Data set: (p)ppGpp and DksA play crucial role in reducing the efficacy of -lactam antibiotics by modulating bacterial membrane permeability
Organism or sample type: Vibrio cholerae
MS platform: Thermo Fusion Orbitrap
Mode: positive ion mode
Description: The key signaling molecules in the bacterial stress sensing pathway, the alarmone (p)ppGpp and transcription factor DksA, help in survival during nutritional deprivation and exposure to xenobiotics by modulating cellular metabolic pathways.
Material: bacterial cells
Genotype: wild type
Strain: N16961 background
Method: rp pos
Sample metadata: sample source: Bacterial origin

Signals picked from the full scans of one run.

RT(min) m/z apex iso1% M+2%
10.01 251.2007 1.8e4 - -
10.01 159.9823 1.6e4 - -
10.01 163.9876 1.4e4 - -
10.01 250.2014 1.2e4 - -
10.01 245.1532 1.2e4 - -
10.04 213.1849 4.3e4 - -
10.04 229.1799 2.2e4 - -
10.04 289.1801 2.1e4 - -
10.04 317.2113 2.0e4 - -
10.04 313.1781 1.8e4 - -
10.04 425.2874 1.8e4 - -
10.04 571.4292 1.5e4 - -
10.04 367.2456 1.4e4 - -
10.04 361.1997 1.1e4 - -
10.07 297.1823 4.2e4 - -
10.07 321.2063 3.5e4 - -
10.07 272.2585 3.1e4 - -
10.07 343.1878 2.6e4 - -
10.07 656.4262 2.0e4 - -
10.07 467.4090 1.8e4 - -
10.07 257.2111 1.6e4 - -
10.10 334.2975 4.8e4 - -
10.10 273.1851 4.1e4 - -
10.10 299.1979 3.4e4 - -
10.10 279.2320 3.1e4 - -
10.10 277.2160 3.1e4 - -
10.10 573.9068 2.5e4 - -
10.10 442.3010 2.3e4 - -
10.10 202.0331 2.0e4 - -
10.10 657.3247 2.0e4 - -
10.10 204.0979 1.3e4 - -
10.13 201.1274 4.2e4 - -
10.13 269.2108 3.6e4 - -
10.13 272.2042 3.6e4 - -
10.13 297.0825 2.7e4 - -
10.13 131.9614 2.3e4 - -
10.13 549.4160 2.2e4 - -
10.13 554.3712 1.8e4 - -
10.13 351.0908 1.5e4 - -
10.13 421.3221 1.1e4 - -
10.16 551.8938 3.4e4 77 -
10.16 213.1486 2.8e4 - -
10.16 434.3605 2.4e4 - -
10.16 532.3583 2.1e4 - -
10.16 326.2124 1.7e4 - -
10.16 123.0553 1.5e4 - -
10.19 265.1771 4.6e4 - -
10.19 261.1852 4.2e4 - -
10.19 329.2098 2.0e4 - -
10.19 291.1956 1.9e4 - -
10.22 317.1151 4.6e4 - -
10.22 408.2537 4.1e4 - -
10.22 239.1409 4.0e4 - -
10.22 529.8806 3.8e4 - -
10.22 214.2165 3.4e4 - -
10.22 317.2114 3.2e4 - -
10.22 187.1118 2.2e4 - -
10.22 309.1826 1.7e4 - -
10.22 366.3732 1.3e4 - -
10.25 483.2719 3.8e4 - -
10.25 303.1957 3.2e4 - -
10.25 505.2537 2.8e4 - -
10.25 631.2686 2.5e4 - -
10.25 527.4029 2.3e4 - -
10.25 609.2864 2.2e4 - -
10.25 154.9647 1.5e4 - -
10.25 216.1288 1.4e4 - -
10.25 288.2251 1.3e4 - -
10.28 295.1879 4.0e4 - -
10.28 507.8675 3.6e4 67 -
10.28 335.2206 2.5e4 - -
10.28 505.3900 2.4e4 - -
10.28 207.1380 2.1e4 - -
10.28 385.1894 2.0e4 - -
10.28 465.2614 1.9e4 - -
10.28 403.2000 1.7e4 - -
10.31 285.1853 3.4e4 - -
10.31 311.1980 2.3e4 - -
10.31 403.0872 2.2e4 - -
10.31 411.0938 2.1e4 - -
10.31 209.1900 2.1e4 - -
10.31 510.3454 2.1e4 - -
10.31 415.1460 2.0e4 - -
10.31 81.0172 1.9e4 - -
10.31 183.1011 1.8e4 - -
10.31 316.1945 1.7e4 - -
10.31 241.1562 1.7e4 - -
10.31 112.1203 1.4e4 - -
10.34 485.8543 3.6e4 54 -
10.34 357.2037 3.1e4 - -
10.34 247.2268 2.5e4 - -
10.34 327.2534 1.9e4 - -
10.34 225.2213 1.5e4 - -
10.37 335.2793 3.3e4 - -
10.37 352.3058 3.0e4 - -
10.37 308.2797 2.2e4 - -
10.37 297.1824 1.6e4 - -
10.37 263.2010 1.5e4 - -
10.37 197.0178 1.3e4 - -
10.37 113.0598 1.1e4 - -
